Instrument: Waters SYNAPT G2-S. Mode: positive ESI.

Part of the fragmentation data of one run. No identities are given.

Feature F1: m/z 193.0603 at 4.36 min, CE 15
> 30 %: 103.0527, 105.0696, 107.0459, 107.0495, 110.0696, 110.9770, 115.9070, 117.0641, 121.0644, 124.0071, 131.0168, 137.0563, 148.1135, 151.0543, 151.0769, 156.0829, 156.0908, 165.0643, 176.0457, 178.0330, 178.0508, 178.0782, 179.0832, 186.0282 | 10–30 %: 132.9035

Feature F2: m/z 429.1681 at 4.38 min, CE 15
> 30 %: 253.1384 | 10–30 %: 254.1432, 429.1682 | ≤ 10 %: 209.0831, 213.0787, 213.8866, 234.1833, 255.1442, 255.1538, 256.1532, 282.0358, 298.0872, 299.1123

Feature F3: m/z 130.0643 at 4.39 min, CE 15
> 30 %: 130.0628 | 10–30 %: 101.0410, 124.9639, 128.0634

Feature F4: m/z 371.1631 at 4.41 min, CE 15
> 30 %: 151.0776, 195.1345, 196.1305, 199.0177, 240.1931, 241.0532, 371.1590 | 10–30 %: 104.0482, 105.0671, 110.9747, 115.0517, 121.0989, 131.0855, 145.0270, 152.0688, 153.0200, 154.0048, 154.0653, 159.0789, 168.0690, 177.0190, 178.0587, 179.0368, 185.0964, 194.0865, 196.1386, 197.0736, 212.1036, 227.9544, 239.1938, 267.1209, 273.0542, 277.0873, 280.0894, 302.2562, 310.8238

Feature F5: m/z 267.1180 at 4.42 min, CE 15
> 30 %: 128.0627, 129.0691, 130.0496, 131.0169, 147.0998, 148.9202, 149.9073, 150.9124, 153.9144, 155.0799, 158.0475, 158.0558, 167.0732, 168.0161, 170.0600, 174.0188, 178.9079, 184.8825, 185.8822, 188.0989, 196.0898, 198.1104, 203.0022, 209.1149, 220.8277, 222.0144, 225.0086, 231.1059, 267.1173 | 10–30 %: 134.8925, 156.9728, 164.9372, 167.9094, 180.0650, 196.1391, 224.0847

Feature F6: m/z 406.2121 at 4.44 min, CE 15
> 30 %: 406.2113 | 10–30 %: 146.0544, 233.1513, 236.9789, 281.8031 | ≤ 10 %: 111.9831, 160.8836, 161.1884, 175.0112, 175.1474, 176.0788, 199.0221, 202.1219, 219.8521, 231.0938, 232.0950, 251.0936, 260.1250, 262.1864, 275.3303, 276.8502, 283.9321, 289.1238, 292.0956, 300.8898, 302.3169, 303.0788, 303.8109, 309.7509, 311.1545, 318.7880, 345.1029, 359.3522, 381.7640, 388.1479, 400.8892

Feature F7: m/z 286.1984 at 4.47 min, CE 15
> 30 %: 122.9715, 123.0564, 128.9872, 133.9819, 135.9814, 136.0465, 144.0651, 144.1037, 150.9088, 159.9987, 160.0457, 162.9783, 163.0402, 165.0223, 165.0686, 167.0708, 168.0907, 175.0178, 183.0482, 184.9388, 188.9720, 192.8677, 194.0654, 199.1165, 207.1019, 207.9836, 209.8701, 229.0897, 229.8661, 231.1331, 242.1089, 244.1329, 245.8955, 253.1924 | 10–30 %: 135.9593, 209.9542

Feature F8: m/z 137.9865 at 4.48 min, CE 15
> 30 %: 100.9571

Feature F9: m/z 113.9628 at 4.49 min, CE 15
> 30 %: 114.0624

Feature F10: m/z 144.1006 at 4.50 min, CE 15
> 30 %: 105.0694, 109.8772, 127.0541, 128.0634, 142.0674, 144.1040

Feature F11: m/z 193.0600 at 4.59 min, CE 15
> 30 %: 107.0494 | 10–30 %: 103.0518, 107.0855, 122.8335, 129.1155, 130.0779, 135.0426, 169.1036, 178.0866, 179.0540 | ≤ 10 %: 119.0880, 132.8985, 147.0902, 148.0596, 153.0686, 177.0852

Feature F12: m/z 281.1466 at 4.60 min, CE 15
> 30 %: 134.0952, 148.1103 | 10–30 %: 135.0980, 197.1274 | ≤ 10 %: 103.0519, 107.0688, 107.9653, 117.0694, 119.0714, 120.0805, 132.0774, 132.0829, 133.0846, 133.9816, 134.0587, 137.0597, 146.0955, 149.1139, 166.1228, 175.1225, 176.1041, 176.1090, 178.0931, 183.9119, 187.0352, 195.0995, 197.0478, 198.9280, 201.0463, 217.0489, 217.1278, 217.1342, 223.0625, 225.0740, 239.1378, 253.1519

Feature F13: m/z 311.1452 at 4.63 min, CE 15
> 30 %: 209.8707, 209.8750, 210.8701 | 10–30 %: 107.0834, 120.0041, 128.0594, 210.8778, 211.8745, 212.8625, 212.8689, 227.8816, 228.8816, 228.8918, 234.0648, 250.8932, 250.8996, 252.8943, 283.1041 | ≤ 10 %: 128.9857, 133.0645, 137.0603, 141.9734, 157.0582, 162.0107, 180.0860, 194.9115, 202.0051, 209.8472, 211.8658, 237.1560, 251.9024, 253.8984, 263.9384, 266.1095, 268.9096, 275.8373

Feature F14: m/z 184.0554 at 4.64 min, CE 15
> 30 %: 100.9550, 109.0219, 112.1012, 115.0533, 116.0571, 118.9217, 129.0751, 133.0957, 143.9759, 154.0464, 155.0546, 163.0639, 165.0707, 169.0896

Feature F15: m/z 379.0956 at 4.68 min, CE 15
> 30 %: 105.0296, 105.0694, 129.0704, 134.9357, 135.0782, 139.0738, 159.0316, 159.0455, 167.0816, 178.0738, 184.0725, 193.1195, 202.0039, 204.9217, 207.0631, 207.1334, 212.9839, 217.0775, 220.8797, 235.0692, 235.0827, 236.1140, 244.0118, 252.0399, 259.0692, 263.9603, 276.0805, 277.0284, 297.1634, 298.8009, 311.0546, 312.0304, 317.8482, 341.1445, 362.1617, 367.0249

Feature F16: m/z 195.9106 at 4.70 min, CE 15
> 30 %: 103.0541, 108.9396, 112.9887, 120.0872, 120.9514, 124.0085, 128.0569, 129.0675, 136.9283, 138.9630, 141.0699, 152.0494, 153.0670, 165.0725, 166.9831, 168.0914, 193.1023 | 10–30 %: 119.0471, 124.0382, 151.0554, 155.0827, 158.0944, 167.0836, 169.0967, 177.0716

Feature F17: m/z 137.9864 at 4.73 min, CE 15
> 30 %: 111.7885, 115.0568

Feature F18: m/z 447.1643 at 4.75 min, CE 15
> 30 %: 133.1009, 149.0576, 171.9951, 174.9108, 183.1141, 187.0750, 188.0697, 190.8494, 193.8711, 209.0451, 213.0786, 230.0444, 240.0041, 245.2416, 250.0347, 251.2945, 257.1113, 266.8874, 270.8122, 271.1207, 273.1939, 274.9958, 278.1579, 285.0883, 312.0669, 314.8405, 332.0523, 339.0398, 340.0323, 365.0952, 371.7993, 373.0595, 386.8367, 387.2107, 397.1686, 432.5079

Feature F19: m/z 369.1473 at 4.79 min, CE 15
> 30 %: 105.1455, 115.0520, 123.0781, 131.1190, 147.0625, 151.1130, 173.9932, 176.9647, 195.8230, 199.0189, 207.0010, 209.0228, 214.1983, 217.0323, 219.0322, 219.0374, 227.1826, 241.1581, 243.0072, 255.0253, 258.0638, 263.0946, 267.9235, 277.0324, 284.6915, 286.7634, 289.1038, 297.8144, 322.6506, 331.7361, 332.7787, 356.2071, 356.7294, 361.7391, 365.6666, 369.1484

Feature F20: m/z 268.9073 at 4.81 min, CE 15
> 30 %: 122.8947, 129.0679, 132.8998, 132.9043, 133.0231, 133.9043, 134.9470, 135.0798, 147.0881, 149.9067, 151.9042, 154.0227, 156.0934, 159.0063, 163.0785, 165.0689, 166.9323, 174.1330, 174.8994, 180.9175, 187.0734, 189.8660, 190.9706, 192.9137, 196.0396, 204.0971, 207.0764, 207.9285, 210.8805, 210.9247, 211.9115, 220.0285, 231.2551, 233.8355, 263.7997 | 10–30 %: 107.0598

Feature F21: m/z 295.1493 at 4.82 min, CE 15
> 30 %: 113.9390, 130.9636, 130.9991, 131.8812, 132.9016, 133.0962, 133.1109, 135.0620, 135.9809, 138.8864, 140.9131, 144.0435, 144.1222, 149.0943, 150.9389, 152.0577, 153.0184, 165.0441, 168.9218, 171.8573, 177.0152, 182.0049, 184.0361, 192.9289, 194.0700, 194.8644, 195.9061, 209.9391, 211.0056, 211.8805, 215.0777, 233.2243, 238.1294, 239.1456, 239.1625, 277.9907

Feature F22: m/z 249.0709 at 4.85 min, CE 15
> 30 %: 132.9031, 149.9047, 167.9155 | 10–30 %: 150.9131, 190.9320 | ≤ 10 %: 103.8707, 106.0510, 112.9146, 114.9124, 115.0543, 119.0863, 130.9062, 131.0258, 132.8694, 133.9112, 140.9001, 140.9079, 145.0630, 146.9724, 146.9830, 150.0228, 150.1887, 150.9062, 151.9219, 161.0578, 167.8418, 168.9167, 173.0915, 180.9174, 191.2139, 191.9321, 203.1039, 207.8303, 211.8548, 224.8561, 237.7972

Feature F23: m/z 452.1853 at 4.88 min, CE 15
> 30 %: 276.1535, 276.1605, 277.1404, 279.1515 | 10–30 %: 119.0090, 123.0421, 138.0891, 138.0938, 161.1299, 175.0707, 186.1022, 194.0336, 200.0267, 204.8606, 207.0985, 215.0456, 217.9300, 222.0316, 231.1353, 233.0460, 250.9409, 256.0358, 276.7815, 277.1348, 278.1414, 280.1581, 283.0228, 301.1400, 307.7633, 320.0648, 328.9546, 332.1451, 361.9511, 385.8127, 411.1621, 413.9530

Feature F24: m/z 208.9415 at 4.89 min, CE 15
> 30 %: 104.9593, 108.0525, 132.9021, 167.9177, 169.0723, 169.9060, 175.0074, 187.9167 | 10–30 %: 105.0670, 121.0606, 131.0833, 133.9823, 137.0585, 138.0172, 142.0751, 148.9156, 149.9040, 150.9146, 166.9562, 176.8918, 181.1313, 191.1179, 197.0936

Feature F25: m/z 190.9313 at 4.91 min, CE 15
> 30 %: 105.0672, 106.0292, 108.1461, 125.9289, 127.0151, 132.8779, 134.8903, 138.0634, 143.0857, 145.0666, 146.0967, 146.1020, 146.1285, 148.1271, 148.8779, 151.1119, 154.9251, 155.0231, 160.1166, 160.9650, 162.0927, 163.0436, 163.0713, 165.0489, 169.9539, 171.1036, 172.0809, 185.9683 | 10–30 %: 103.0561

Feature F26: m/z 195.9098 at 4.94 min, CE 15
> 30 %: 115.9644, 124.8960, 131.0154, 138.0662, 138.9507, 139.0409, 150.0562, 153.1230, 154.0625, 166.0767, 181.0645, 183.0636 | 10–30 %: 113.9638, 158.0602, 174.0145, 180.0838, 184.1139

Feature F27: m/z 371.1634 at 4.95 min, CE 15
> 30 %: 105.0677, 105.9682, 111.0277, 112.8707, 152.0822, 158.9308, 162.8368, 166.9062, 168.9248, 173.8685, 178.0085, 183.0089, 183.1304, 188.9849, 200.0241, 201.0329, 206.9754, 209.1670, 221.0873, 224.0642, 235.0738, 237.1032, 245.1248, 246.1826, 258.8441, 260.9581, 269.0794, 286.9510, 294.0904, 295.0834, 301.1570, 306.8604, 309.9589, 315.0917, 327.3182, 340.0787

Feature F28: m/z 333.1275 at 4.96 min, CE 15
> 30 %: 152.0384, 177.0985, 218.8418, 228.0930, 235.0604, 250.8368, 256.8257 | 10–30 %: 108.9738, 115.0510, 131.8800, 132.8872, 133.0307, 134.9877, 155.0904, 160.0602, 163.1448, 185.0541, 193.1788, 196.0369, 197.0491, 202.0852, 215.8237, 217.0280, 217.0568, 220.8274, 220.9785, 224.9850, 230.8784, 231.1341, 250.0358, 271.8575, 282.8338, 296.1903, 304.8538, 308.2768, 315.1884

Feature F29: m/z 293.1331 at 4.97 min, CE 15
> 30 %: 105.0694, 129.0679, 132.9018, 136.0501, 140.0591, 145.0983, 152.0598, 161.0621, 166.9319, 178.0471, 179.0692, 180.0896, 188.1055, 190.8669, 193.9505, 194.9036, 197.9435, 201.1257, 206.8188, 212.0105, 214.0181, 215.0542, 216.0084, 221.0581, 258.8124, 276.7439, 285.1634 | 10–30 %: 107.0455, 137.9990, 147.0831, 151.0366, 151.8478, 160.9886, 184.0526, 209.9358, 218.8475

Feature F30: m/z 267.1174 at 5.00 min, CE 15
> 30 %: 267.1134, 267.1197 | 10–30 %: 117.0704, 132.9018, 132.9079, 145.9194, 149.9095, 150.9165, 162.0357, 165.0210, 167.1227, 167.9305, 174.0949, 175.0739, 175.9109, 181.0187, 192.0784, 203.1229, 206.1062, 210.8775, 213.8585, 222.0502, 223.8392, 230.0282, 252.8069 | ≤ 10 %: 149.0957, 153.9234, 155.0550, 165.0668, 166.9340, 177.1260, 184.0737, 206.8975, 207.0800, 225.0906, 262.2519
